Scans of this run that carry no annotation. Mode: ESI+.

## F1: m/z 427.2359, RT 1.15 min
{"mz": [59.064, 88.114, 107.083, 119.087, 133.069, 274.277, 340.226, 344.993, 367.175, 383.034, 385.164, 410.185, 427.235],
 "intensity": [16, 2, 1, 5, 2, 1, 3, 2, 2, 2, 2, 3, 100]}

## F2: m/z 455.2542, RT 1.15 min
{"mz": [59.063, 59.084, 91.054, 201.169, 335.159, 337.215, 395.104, 401.352, 419.347, 437.340, 437.362, 455.252],
 "intensity": [38, 1, 1, 1, 1, 2, 1, 5, 2, 3, 2, 100]}

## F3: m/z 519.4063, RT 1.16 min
{"mz": [86.094, 87.103, 104.108, 105.115, 125.003, 184.072, 185.077, 336.262, 375.277, 416.195, 416.220, 428.215, 437.213, 449.152, 459.237, 465.373, 483.377, 484.368, 501.309, 501.386, 501.416, 502.316],
 "intensity": [5, 4, 21, 9, 7, 100, 28, 4, 5, 7, 8, 12, 6, 4, 13, 9, 8, 5, 46, 13, 8, 4]}

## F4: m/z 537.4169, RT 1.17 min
{"mz": [105.072, 223.174, 278.213, 279.230, 371.270, 377.262, 389.335, 391.350, 394.086, 399.308, 406.305, 465.373, 466.378, 483.391, 484.381, 501.388, 502.397, 519.399, 520.235, 520.256, 520.409, 537.415],
 "intensity": [5, 5, 6, 7, 8, 6, 16, 5, 8, 5, 5, 15, 10, 7, 15, 35, 41, 54, 21, 8, 25, 100]}

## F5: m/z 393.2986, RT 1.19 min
{"mz": [59.062, 121.112, 149.022, 150.027, 151.026, 167.036, 209.145, 223.114, 272.949, 272.969, 279.155, 280.152, 291.235, 315.266, 333.276, 357.277, 358.046, 375.283, 375.299, 376.215, 376.263, 393.303],
 "intensity": [4, 5, 22, 15, 13, 3, 3, 3, 6, 3, 12, 3, 3, 12, 17, 29, 3, 13, 12, 3, 6, 100]}

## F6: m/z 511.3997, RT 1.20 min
{"mz": [59.063, 274.272, 293.198, 325.228, 339.253, 348.259, 361.272, 429.364, 430.373, 439.353, 440.363, 451.196, 457.373, 458.369, 475.372, 475.393, 476.224, 476.383, 493.384, 494.235, 494.394, 511.398],
 "intensity": [7, 6, 4, 5, 6, 4, 6, 4, 10, 4, 17, 5, 8, 35, 18, 7, 7, 54, 31, 11, 62, 100]}

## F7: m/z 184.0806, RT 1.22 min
{"mz": [59.060, 70.063, 82.999, 84.083, 101.008, 101.108, 114.091, 124.024, 125.109, 142.091, 143.023, 143.051, 184.080],
 "intensity": [4, 4, 100, 19, 32, 52, 4, 54, 11, 2, 18, 42, 12]}

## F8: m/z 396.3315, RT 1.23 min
{"mz": [57.072, 71.085, 89.061, 118.048, 118.125, 119.088, 131.082, 133.088, 135.080, 135.119, 177.105, 199.112, 207.097, 239.148, 263.131, 279.152, 295.199, 360.292, 361.285, 378.343, 379.303, 396.330],
 "intensity": [3, 4, 10, 11, 7, 19, 3, 25, 12, 5, 4, 19, 5, 13, 21, 7, 10, 6, 4, 11, 100, 88]}

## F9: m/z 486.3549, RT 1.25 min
{"mz": [88.114, 133.062, 173.140, 263.254, 379.329, 389.323, 389.365, 391.354, 391.374, 397.339, 397.358, 399.245, 405.360, 405.378, 409.338, 415.358, 432.357, 433.332, 433.364, 451.370, 469.265, 469.381],
 "intensity": [25, 6, 9, 7, 6, 6, 10, 10, 7, 10, 6, 9, 18, 31, 6, 100, 18, 14, 75, 90, 8, 50]}

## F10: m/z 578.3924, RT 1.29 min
{"mz": [104.106, 184.072, 502.329, 520.339, 578.390],
 "intensity": [2, 14, 7, 100, 15]}

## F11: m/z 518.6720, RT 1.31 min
{"mz": [88.114, 104.105, 119.084, 184.076, 227.131, 381.299, 381.319, 415.206, 427.208, 441.322, 455.180, 457.258, 459.232, 459.257, 483.360, 487.759, 500.311, 500.352, 501.322, 501.410, 502.333, 516.305],
 "intensity": [13, 16, 29, 100, 11, 25, 9, 15, 22, 25, 34, 15, 13, 36, 46, 10, 30, 22, 20, 10, 10, 21]}

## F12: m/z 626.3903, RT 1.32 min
{"mz": [104.106, 184.073, 461.219, 505.189, 507.254, 510.276, 539.316, 550.334, 558.297, 566.306, 566.336, 566.535, 568.338, 591.466, 609.467, 626.390],
 "intensity": [2, 8, 1, 1, 1, 2, 1, 4, 1, 1, 2, 1, 100, 4, 2, 13]}

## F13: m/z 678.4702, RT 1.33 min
{"mz": [89.060, 133.084, 177.114, 247.204, 291.231, 502.342, 504.307, 515.135, 539.310, 542.320, 542.338, 558.301, 616.243, 617.177, 617.189, 617.423, 618.181, 618.226, 618.260, 618.310, 661.451, 678.477],
 "intensity": [1, 2, 2, 1, 2, 1, 1, 1, 2, 2, 1, 1, 1, 1, 1, 1, 4, 1, 3, 11, 11, 100]}

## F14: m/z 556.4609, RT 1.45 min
{"mz": [133.085, 177.110, 184.073, 185.077, 186.077, 223.167, 278.190, 343.262, 371.228, 379.283, 391.357, 393.367, 405.368, 415.284, 457.405, 467.391, 485.405, 497.345, 498.344, 503.409, 521.417, 539.430],
 "intensity": [4, 2, 9, 4, 2, 2, 3, 3, 20, 5, 7, 3, 2, 3, 4, 3, 7, 3, 29, 27, 100, 44]}

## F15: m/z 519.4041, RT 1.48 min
{"mz": [86.097, 104.109, 146.981, 147.984, 184.072, 258.251, 313.275, 314.275, 336.260, 382.300, 385.360, 399.181, 403.365, 459.247, 460.249, 465.366, 483.382, 501.394, 517.658, 519.406],
 "intensity": [2, 2, 22, 3, 3, 2, 10, 37, 2, 2, 2, 2, 3, 16, 100, 2, 2, 11, 2, 11]}

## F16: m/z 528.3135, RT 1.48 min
{"mz": [59.063, 119.084, 213.150, 231.151, 250.176, 259.192, 279.225, 281.234, 356.291, 387.289, 409.183, 433.375, 457.374, 468.243, 475.368, 493.341, 493.379, 493.392, 510.306, 511.386, 511.419, 528.308],
 "intensity": [6, 2, 2, 2, 2, 1, 3, 2, 2, 25, 3, 2, 1, 2, 6, 1, 2, 8, 12, 4, 5, 100]}

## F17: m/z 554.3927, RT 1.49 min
{"mz": [184.072, 478.326, 496.339, 501.401, 519.405, 537.416, 554.392],
 "intensity": [39, 4, 100, 1, 2, 2, 18]}

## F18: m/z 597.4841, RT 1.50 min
{"mz": [59.063, 184.073, 268.178, 318.127, 319.116, 478.340, 496.339, 497.329, 497.358, 517.339, 518.309, 519.320, 521.335, 524.119, 535.296, 537.296, 537.352, 579.399, 579.484, 580.176, 580.413, 597.479],
 "intensity": [11, 7, 1, 1, 6, 1, 23, 2, 2, 2, 3, 1, 1, 2, 2, 1, 1, 1, 1, 4, 2, 100]}

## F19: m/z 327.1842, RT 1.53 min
{"mz": [98.984, 119.085, 151.050, 152.060, 153.068, 162.945, 168.057, 174.992, 184.071, 215.024, 240.097, 250.998, 251.040, 267.163, 268.155, 285.179, 295.191, 295.222, 297.164, 309.277, 310.223, 327.185],
 "intensity": [23, 5, 3, 8, 4, 3, 3, 12, 11, 7, 8, 14, 4, 100, 10, 5, 16, 3, 5, 8, 7, 28]}

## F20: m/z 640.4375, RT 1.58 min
{"mz": [104.105, 184.074, 313.273, 362.179, 478.315, 478.330, 479.324, 494.777, 496.338, 497.324, 526.300, 526.321, 526.816, 580.285, 622.391, 623.471, 640.438],
 "intensity": [3, 13, 1, 1, 2, 5, 1, 2, 100, 2, 7, 5, 5, 3, 2, 1, 67]}

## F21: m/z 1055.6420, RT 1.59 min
{"mz": [104.108, 459.249, 460.246, 475.224, 497.346, 518.320, 518.354, 519.324, 534.289, 534.320, 535.306, 536.296, 536.326, 560.306, 560.325, 932.563, 1013.645, 1013.677, 1014.643, 1024.646, 1037.658, 1055.648],
 "intensity": [2, 3, 1, 3, 2, 24, 1, 10, 8, 2, 3, 1, 1, 4, 5, 2, 8, 4, 2, 1, 1, 100]}

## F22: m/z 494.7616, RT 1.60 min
{"mz": [163.145, 184.066, 184.085, 203.175, 431.191, 459.346, 477.375, 477.399, 477.412, 478.314],
 "intensity": [13, 14, 100, 14, 21, 81, 11, 11, 33, 22]}

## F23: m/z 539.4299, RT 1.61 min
{"mz": [263.241, 279.240, 343.264, 349.309, 361.271, 371.308, 373.313, 379.281, 391.353, 405.370, 407.330, 457.399, 467.384, 468.391, 479.287, 485.398, 486.396, 503.405, 504.414, 521.417, 522.423, 539.431],
 "intensity": [4, 3, 8, 3, 5, 4, 4, 9, 13, 3, 4, 9, 5, 5, 3, 9, 10, 42, 20, 100, 23, 43]}

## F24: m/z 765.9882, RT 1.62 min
{"mz": [104.107, 313.278, 459.244, 460.256, 510.348, 518.320, 519.322, 534.292, 765.988],
 "intensity": [2, 1, 28, 2, 2, 100, 12, 2, 19]}

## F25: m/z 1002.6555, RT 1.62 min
{"mz": [104.109, 184.074, 459.244, 478.327, 496.341, 497.346, 510.355, 518.323, 534.295, 754.989, 991.668, 992.676, 999.453, 999.936, 1002.656],
 "intensity": [1, 1, 1, 1, 6, 1, 1, 3, 1, 1, 18, 5, 1, 1, 100]}

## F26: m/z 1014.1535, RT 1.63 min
{"mz": [104.108, 459.247, 460.254, 496.335, 510.342, 511.355, 516.660, 518.321, 519.326, 599.436, 600.445, 1011.413, 1011.443, 1014.151],
 "intensity": [2, 24, 11, 2, 1, 2, 1, 100, 72, 2, 2, 2, 1, 41]}

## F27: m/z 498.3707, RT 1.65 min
{"mz": [86.098, 104.108, 105.111, 106.113, 125.000, 166.062, 184.073, 185.076, 186.078, 313.272, 314.277, 315.279, 421.263, 478.329, 480.335, 496.762],
 "intensity": [5, 26, 10, 3, 7, 2, 100, 50, 38, 2, 3, 7, 4, 3, 77, 6]}

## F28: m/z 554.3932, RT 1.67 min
{"mz": [104.108, 184.074, 478.329, 496.339, 554.393],
 "intensity": [3, 13, 8, 100, 14]}

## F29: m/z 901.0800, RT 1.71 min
{"mz": [104.106, 459.234, 460.251, 496.330, 496.345, 497.325, 497.376, 502.349, 518.321, 519.310, 519.330, 534.272, 534.298, 544.328, 773.970, 774.459, 774.487, 779.499, 779.972, 845.398, 883.515, 901.085],
 "intensity": [11, 17, 4, 7, 6, 5, 2, 7, 81, 2, 18, 3, 7, 9, 28, 13, 5, 2, 2, 9, 2, 100]}

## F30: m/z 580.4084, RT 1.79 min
{"mz": [104.108, 184.073, 504.345, 522.357, 580.409],
 "intensity": [2, 11, 7, 100, 15]}

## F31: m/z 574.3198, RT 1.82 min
{"mz": [105.112, 119.085, 149.023, 184.074, 185.076, 195.084, 205.085, 275.146, 279.159, 289.153, 296.187, 403.182, 415.210, 421.202, 423.211, 423.233, 539.387, 544.329, 556.362, 557.288, 557.352, 557.449],
 "intensity": [2, 12, 54, 5, 3, 1, 36, 2, 100, 2, 4, 3, 3, 9, 6, 2, 2, 4, 6, 49, 2, 2]}

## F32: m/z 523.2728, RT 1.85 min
{"mz": [86.097, 104.107, 105.110, 124.999, 166.061, 184.073, 185.076, 258.110, 339.291, 340.293, 446.277, 505.350, 521.694],
 "intensity": [4, 22, 6, 6, 2, 100, 29, 3, 2, 6, 3, 66, 5]}

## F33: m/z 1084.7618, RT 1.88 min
{"mz": [485.269, 518.321, 544.336, 545.335, 545.362, 562.315, 1084.775],
 "intensity": [7, 2, 100, 2, 1, 1, 67]}

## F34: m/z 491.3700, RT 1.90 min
{"mz": [117.011, 135.022, 147.022, 165.030, 183.039, 198.993, 211.127, 229.002, 239.165, 303.229, 379.104, 387.146, 417.167, 435.167, 456.350, 456.370, 473.356, 474.360, 474.388, 491.368],
 "intensity": [3, 2, 2, 5, 7, 2, 5, 23, 2, 1, 7, 2, 3, 77, 1, 1, 1, 1, 1, 100]}

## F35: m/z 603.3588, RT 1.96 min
{"mz": [59.064, 301.138, 323.186, 325.210, 527.369, 545.356, 550.038, 603.365],
 "intensity": [2, 31, 2, 100, 2, 8, 1, 35]}

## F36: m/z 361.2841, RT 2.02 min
{"mz": [59.063, 88.113, 98.976, 105.031, 106.038, 122.104, 163.075, 164.082, 240.982, 240.994, 301.024, 301.126, 301.143, 302.147, 319.197, 320.196, 344.149, 344.166, 344.283, 361.282],
 "intensity": [63, 2, 14, 8, 9, 4, 28, 9, 30, 14, 4, 11, 30, 8, 14, 28, 7, 5, 14, 100]}

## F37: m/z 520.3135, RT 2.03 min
{"mz": [83.050, 104.107, 133.064, 171.115, 175.013, 184.071, 227.050, 257.053, 283.113, 313.118, 369.174, 369.198, 391.137, 447.194, 461.251, 502.337, 503.252, 503.315],
 "intensity": [2, 3, 1, 2, 1, 12, 3, 3, 2, 19, 3, 3, 1, 42, 4, 8, 100, 3]}

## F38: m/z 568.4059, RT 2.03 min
{"mz": [104.108, 184.073, 492.346, 510.355, 568.405],
 "intensity": [2, 10, 6, 100, 15]}

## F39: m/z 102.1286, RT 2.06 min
{"mz": [57.073, 60.047, 60.082, 61.064, 74.098, 84.082, 102.127],
 "intensity": [1, 100, 18, 1, 1, 1, 96]}

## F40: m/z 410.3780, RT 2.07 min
{"mz": [59.062, 86.101, 119.087, 132.134],
 "intensity": [88, 14, 22, 100]}

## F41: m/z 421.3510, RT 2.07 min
{"mz": [59.060, 89.064, 133.093, 143.116, 162.134, 177.125, 231.018, 239.138, 239.152, 257.002, 316.031, 319.199, 320.202, 361.141, 361.156, 403.321, 403.368],
 "intensity": [63, 13, 8, 53, 17, 36, 41, 21, 100, 38, 48, 73, 61, 26, 52, 55, 82]}

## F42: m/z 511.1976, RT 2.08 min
{"mz": [86.097, 104.107, 105.111, 125.000, 184.072, 185.076, 258.111, 328.293, 434.273, 455.132, 493.345, 511.193],
 "intensity": [4, 21, 6, 5, 100, 28, 3, 5, 3, 15, 62, 45]}

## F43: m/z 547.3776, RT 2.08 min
{"mz": [59.062, 119.086, 307.108, 487.305, 531.274],
 "intensity": [100, 8, 6, 19, 49]}

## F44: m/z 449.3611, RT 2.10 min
{"mz": [59.060, 59.066, 59.083, 81.071, 147.118, 273.250, 279.236, 319.268, 389.192, 389.342, 393.106, 395.325, 403.353, 403.365, 413.331, 413.354, 431.294, 431.324, 431.354, 433.146, 433.164, 449.357],
 "intensity": [4, 6, 2, 4, 4, 4, 3, 4, 2, 14, 5, 11, 23, 14, 21, 15, 3, 8, 56, 18, 16, 100]}

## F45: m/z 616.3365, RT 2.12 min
{"mz": [86.072, 86.097, 337.227, 338.235, 416.276, 417.268, 431.330, 453.355, 469.350, 531.251, 556.322, 556.349, 557.168, 581.384, 581.454, 599.283, 616.337],
 "intensity": [15, 1, 2, 2, 2, 2, 2, 2, 3, 1, 1, 1, 3, 2, 1, 3, 100]}

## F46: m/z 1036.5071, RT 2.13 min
{"mz": [119.086, 133.066, 235.149, 263.127, 307.113, 397.201, 411.181, 506.360, 531.274, 547.277, 548.297, 549.306, 1036.506],
 "intensity": [4, 1, 1, 2, 2, 6, 3, 5, 100, 1, 51, 1, 47]}

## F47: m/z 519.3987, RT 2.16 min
{"mz": [105.069, 159.068, 159.079, 347.307, 377.258, 382.305, 382.326, 389.332, 459.209, 459.230, 459.254, 460.235, 460.250, 465.355, 465.381, 475.370, 483.383, 501.368, 501.396, 502.340, 502.402, 519.403],
 "intensity": [1, 3, 2, 2, 5, 4, 3, 3, 2, 2, 2, 2, 15, 3, 8, 4, 3, 2, 13, 3, 7, 100]}

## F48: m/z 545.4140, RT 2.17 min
{"mz": [59.063, 104.107, 184.071, 185.076, 263.137, 397.285, 485.277, 485.314, 486.263, 527.409, 528.355, 528.425, 545.418],
 "intensity": [3, 2, 4, 1, 1, 2, 1, 1, 20, 6, 2, 3, 100]}

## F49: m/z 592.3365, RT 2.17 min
{"mz": [59.062, 60.062, 102.127, 119.085, 277.212, 279.233, 425.333, 461.365, 495.066, 495.088, 521.432, 532.296, 532.338, 533.286, 534.287, 534.336, 539.443, 551.152, 557.456, 575.467, 590.453, 592.334],
 "intensity": [4, 1, 1, 1, 1, 3, 1, 3, 1, 1, 2, 2, 1, 4, 1, 1, 1, 2, 15, 9, 1, 100]}

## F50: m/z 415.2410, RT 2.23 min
{"mz": [119.084, 295.195, 296.200, 313.201, 355.217],
 "intensity": [5, 100, 2, 2, 25]}

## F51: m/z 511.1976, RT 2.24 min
{"mz": [59.063, 104.109, 124.997, 184.073, 185.077, 258.102, 328.282, 453.183, 455.137, 493.349, 494.232, 494.389, 511.194],
 "intensity": [2, 5, 2, 18, 6, 2, 2, 2, 28, 12, 1, 4, 100]}

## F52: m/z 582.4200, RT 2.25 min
{"mz": [184.072, 506.355, 522.722, 524.370, 547.434, 582.421],
 "intensity": [34, 3, 1, 100, 3, 16]}

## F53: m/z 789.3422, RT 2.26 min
{"mz": [175.120, 258.279, 301.138, 455.177, 511.200, 546.365, 547.367, 669.360, 669.400, 729.388, 729.433, 789.332],
 "intensity": [6, 8, 8, 5, 100, 25, 6, 22, 9, 3, 15, 33]}

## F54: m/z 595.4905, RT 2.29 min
{"mz": [147.116, 277.212, 279.239, 317.113, 317.178, 375.352, 391.358, 399.324, 405.370, 421.374, 435.349, 467.349, 523.459, 524.448, 535.356, 541.461, 559.473, 560.474, 577.484, 578.477, 578.501, 595.484],
 "intensity": [4, 6, 5, 15, 4, 5, 10, 5, 12, 4, 11, 4, 4, 4, 5, 6, 55, 21, 100, 6, 5, 89]}

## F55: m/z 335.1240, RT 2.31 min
{"mz": [149.021, 192.111, 223.099, 275.210, 282.246],
 "intensity": [100, 8, 18, 20, 20]}

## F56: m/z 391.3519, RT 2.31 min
{"mz": [57.073, 59.065, 71.086, 113.130, 121.029, 149.023, 167.032, 261.154, 279.157, 331.142, 373.970],
 "intensity": [2, 2, 2, 3, 2, 100, 13, 2, 9, 3, 2]}

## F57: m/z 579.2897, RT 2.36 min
{"mz": [301.139, 301.212, 524.364, 525.382, 561.482, 579.292],
 "intensity": [100, 1, 4, 1, 5, 21]}

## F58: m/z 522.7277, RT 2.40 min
{"mz": [59.062, 104.107, 125.000, 184.072, 258.108, 350.308, 373.980, 403.211, 441.312, 468.395, 487.422, 500.782, 504.340, 504.357, 504.419, 505.418, 506.356],
 "intensity": [9, 21, 11, 100, 7, 7, 6, 6, 4, 19, 9, 7, 38, 7, 22, 18, 7]}

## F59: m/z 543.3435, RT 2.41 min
{"mz": [86.098, 104.108, 162.946, 184.073, 236.985, 240.101, 265.177, 316.959, 323.235, 341.306, 447.217, 459.215, 459.235, 490.443, 503.238, 506.292, 506.361, 507.359, 513.808, 514.310, 541.629, 543.346],
 "intensity": [1, 7, 2, 1, 1, 1, 1, 1, 1, 4, 3, 3, 1, 1, 1, 3, 12, 2, 6, 1, 1, 100]}

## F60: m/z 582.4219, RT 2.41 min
{"mz": [104.109, 184.074, 506.363, 524.371, 582.425],
 "intensity": [2, 11, 8, 100, 13]}

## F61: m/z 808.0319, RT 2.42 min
{"mz": [104.108, 487.280, 488.284, 524.372, 543.343, 546.352, 547.356, 808.034],
 "intensity": [2, 20, 2, 1, 2, 100, 15, 18]}

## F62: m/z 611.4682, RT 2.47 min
{"mz": [104.108, 184.074, 279.233, 280.236, 404.358, 506.362, 524.369, 558.460, 576.471, 594.481],
 "intensity": [1, 6, 2, 2, 2, 5, 100, 5, 13, 13]}

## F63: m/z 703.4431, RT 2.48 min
{"mz": [104.108, 420.737, 421.230, 503.247, 510.750, 510.775, 511.274, 546.346, 546.370, 547.378, 561.826, 562.322, 562.368, 562.819, 578.274, 643.313, 643.326, 643.424, 659.407, 659.435, 662.298, 703.440],
 "intensity": [2, 6, 4, 2, 3, 7, 3, 2, 2, 2, 7, 49, 4, 5, 2, 3, 3, 7, 10, 13, 5, 100]}

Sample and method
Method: QTOF positive mode
Run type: pooled QC
Project: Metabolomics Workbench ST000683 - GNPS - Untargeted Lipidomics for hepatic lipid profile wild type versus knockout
